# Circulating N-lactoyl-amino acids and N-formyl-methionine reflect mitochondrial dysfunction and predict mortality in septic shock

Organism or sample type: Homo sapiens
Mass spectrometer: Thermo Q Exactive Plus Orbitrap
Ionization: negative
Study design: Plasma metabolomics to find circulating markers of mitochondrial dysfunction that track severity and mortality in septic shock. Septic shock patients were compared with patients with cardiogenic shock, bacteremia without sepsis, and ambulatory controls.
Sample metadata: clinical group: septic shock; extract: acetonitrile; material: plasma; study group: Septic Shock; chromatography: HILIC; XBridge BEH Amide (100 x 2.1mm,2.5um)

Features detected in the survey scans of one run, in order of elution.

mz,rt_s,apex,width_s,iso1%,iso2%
312.094,308,6.2e5,6,-,-
341.079,308,6.1e5,6,-,-
237.091,308,6.0e5,10,-,-
386.619,308,4.8e5,3,63,-
145.062,308,4.8e5,5,-,-
249.062,308,4.4e5,6,-,-
310.658,308,3.8e5,10,-,-
364.161,308,3.5e5,8,-,-
311.160,308,3.4e5,8,-,-
325.125,308,3.0e5,5,-,-
113.020,308,2.9e5,9,-,-
199.061,308,2.8e5,7,-,-
493.732,308,2.7e5,6,-,-
547.169,308,2.6e5,10,-,-
173.093,308,2.2e5,7,-,-
305.161,308,1.8e5,8,-,-
119.040,308,1.6e5,7,-,-
112.040,308,8.8e4,9,-,-
317.130,309,8.0e5,6,-,-
202.120,309,7.4e5,7,-,-
179.094,309,7.1e5,7,-,-
269.088,309,5.9e5,13,-,-
348.143,309,5.8e5,6,-,-
88.041,309,5.0e5,6,-,-
275.108,309,4.3e5,10,-,-
553.189,309,4.2e5,10,-,-
318.114,309,3.4e5,6,-,-
329.109,309,3.2e5,9,-,-
143.023,309,3.0e5,10,-,-
163.025,309,2.9e5,15,-,-
179.136,309,2.8e5,12,-,-
112.986,309,2.5e5,22,-,-
169.070,309,2.4e5,9,-,-
185.087,309,2.1e5,10,-,-
101.028,309,2.1e5,6,-,-
86.025,309,2.0e5,15,-,-
201.038,309,1.8e5,9,-,-
185.160,309,1.4e5,7,-,-
539.116,309,1.3e5,7,-,-
567.317,310,1.0e6,6,34,-
159.077,310,9.8e5,6,-,-
148.052,310,9.0e5,12,-,-
135.024,310,8.8e5,5,-,-
122.045,310,7.9e5,12,-,-
104.035,310,7.7e5,10,-,-
153.092,310,5.9e5,6,-,-
364.137,310,5.3e5,9,-,-
272.098,310,5.1e5,13,-,-
378.150,310,4.6e5,10,-,-
319.663,310,4.5e5,7,-,-
129.019,310,3.9e5,19,-,-
94.039,310,3.9e5,9,-,-
171.066,310,3.6e5,7,-,-
370.157,310,3.6e5,8,-,-
377.146,310,3.4e5,7,-,-
339.141,310,2.7e5,5,-,-
117.032,310,2.7e5,10,-,-
407.096,310,2.2e5,7,-,-
120.045,310,2.0e5,12,-,-
256.050,310,2.0e5,9,-,-
153.059,310,2.0e5,9,-,-
210.071,310,1.7e5,12,-,-
86.052,310,1.7e5,8,-,-
293.176,310,1.4e5,10,-,-
91.059,310,1.4e5,9,-,-
115.076,310,1.3e5,33,-,-
183.061,310,1.3e5,9,-,-
107.042,310,1.1e5,10,-,-
183.070,311,9.9e5,10,-,-
135.024,311,9.7e5,6,-,-
344.655,311,8.8e5,5,43,-
244.094,311,8.6e5,12,-,-
225.062,311,8.3e5,12,-,-
99.009,311,8.1e5,5,-,-
73.021,311,7.8e5,10,-,-
97.030,311,7.6e5,10,-,-
409.695,311,7.5e5,5,-,-
115.040,311,7.2e5,13,-,-
107.035,311,6.5e5,12,-,-
112.017,311,5.7e5,7,-,-
76.040,311,5.5e5,12,-,-
134.977,311,5.4e5,9,-,-
219.064,311,5.2e5,5,-,-
368.049,311,4.7e5,6,-,-
99.045,311,4.6e5,13,-,-
231.082,311,4.5e5,12,-,-
243.124,311,4.4e5,3,-,-
91.004,311,4.4e5,10,-,-
102.046,311,4.2e5,10,-,-
227.079,311,4.0e5,8,-,-
81.035,311,3.9e5,12,-,-
77.016,311,3.6e5,13,-,-
565.303,311,3.3e5,5,-,-
204.051,311,3.1e5,7,-,-
135.082,311,3.0e5,14,-,-
104.062,311,2.8e5,7,-,-
135.084,311,2.7e5,8,-,-
152.056,311,2.5e5,7,-,-
147.030,311,2.3e5,17,-,-
111.009,311,2.2e5,14,-,-
73.019,311,2.1e5,12,-,-
267.079,311,2.0e5,9,-,-
243.135,311,1.6e5,9,-,-
99.020,311,1.4e5,19,-,-
320.110,311,1.4e5,7,-,-
159.030,311,1.4e5,17,-,-
117.019,312,1.0e6,9,-,-
131.044,312,9.3e5,12,-,-
431.161,312,6.1e5,5,-,-
271.067,312,6.1e5,10,-,-
171.041,312,3.8e5,5,-,-
552.172,312,3.8e5,7,-,-
181.029,312,3.7e5,3,-,-
261.059,312,3.5e5,10,-,-
120.057,312,3.2e5,12,-,-
215.044,312,2.9e5,6,-,-
127.001,312,2.5e5,13,-,-
401.076,312,2.2e5,8,-,-
213.004,312,1.6e5,6,-,-
171.027,312,1.6e5,5,-,-
459.151,312,1.5e5,9,-,-
215.067,313,8.3e5,5,-,-
259.077,313,6.5e5,7,-,-
153.017,313,5.6e5,9,-,-
277.087,313,3.5e5,10,-,-
211.061,313,2.9e5,3,-,-
146.082,313,2.8e5,10,-,-
559.209,313,2.8e5,10,-,-
156.027,313,2.7e5,10,-,-
130.051,313,2.3e5,14,-,-
321.080,313,2.1e5,10,-,-
162.041,313,1.9e5,13,-,-
335.129,313,1.8e5,9,-,-
371.126,313,1.5e5,6,-,-
133.014,313,1.4e5,20,-,-
87.020,313,1.3e5,11,-,-
102.056,315,8.4e5,6,-,-
223.020,315,5.5e5,8,-,-
204.088,315,4.1e5,6,-,-
275.054,315,4.0e5,3,-,-
306.549,315,2.1e5,6,-,-
176.056,315,1.7e5,28,-,-
101.061,316,9.3e5,7,-,-
411.127,316,7.5e5,4,-,-
189.003,316,5.9e5,7,-,-
168.981,316,5.0e5,4,-,-
271.006,316,4.5e5,5,-,-
319.067,316,3.9e5,5,-,-
756.179,316,3.3e5,6,38,-
287.089,316,2.4e5,9,-,-
265.093,316,1.4e5,11,-,-
184.036,316,1.4e5,5,-,-
165.019,316,1.4e5,11,-,-
217.048,316,1.0e5,7,-,-
178.974,316,7.3e4,8,-,-
145.014,317,8.3e5,6,-,-
124.015,317,7.7e5,4,-,-
245.043,317,7.2e5,5,-,-
256.094,317,5.5e5,5,-,-
96.021,317,5.5e5,7,-,-
278.124,317,3.6e5,5,-,-
737.052,317,2.9e5,5,-,-
372.042,317,2.0e5,5,-,-
96.960,317,1.9e5,5,-,-
199.969,317,1.1e5,5,-,-
253.072,317,6.7e4,5,-,-
663.179,318,1.1e6,5,40,-
154.966,318,1.0e6,5,-,-
266.946,318,8.0e5,5,-,-
547.042,318,7.4e5,5,-,-
511.146,318,6.0e5,4,-,-
200.986,318,4.7e5,5,-,-
187.098,318,3.4e5,5,-,-
278.981,318,3.2e5,5,-,-
386.060,318,3.1e5,6,-,-
671.183,318,2.7e5,4,-,-
285.002,318,2.0e5,5,-,-
343.995,318,1.7e5,5,-,-
230.103,318,1.4e5,6,-,-
241.108,318,1.3e5,12,-,-
283.030,318,1.2e5,5,-,-
199.007,318,1.0e5,8,-,-
114.934,318,7.9e4,5,-,-
132.020,318,7.0e4,10,-,-
134.036,318,5.5e4,12,-,-
124.015,319,8.2e5,5,-,-
252.018,319,5.8e5,4,-,-
211.028,319,4.9e5,7,-,-
167.094,319,4.1e5,6,-,-
166.997,319,1.8e5,6,-,-
209.067,319,1.5e5,12,-,-
191.020,319,1.5e5,8,-,-
430.050,319,9.6e4,5,-,-
251.077,319,8.7e4,5,-,-
269.067,319,7.4e4,5,-,-
101.061,321,1.0e6,12,-,-
329.099,321,9.4e5,7,-,-
373.005,321,9.4e5,4,-,-
322.083,321,5.2e5,7,-,-
171.041,321,2.6e5,5,-,-
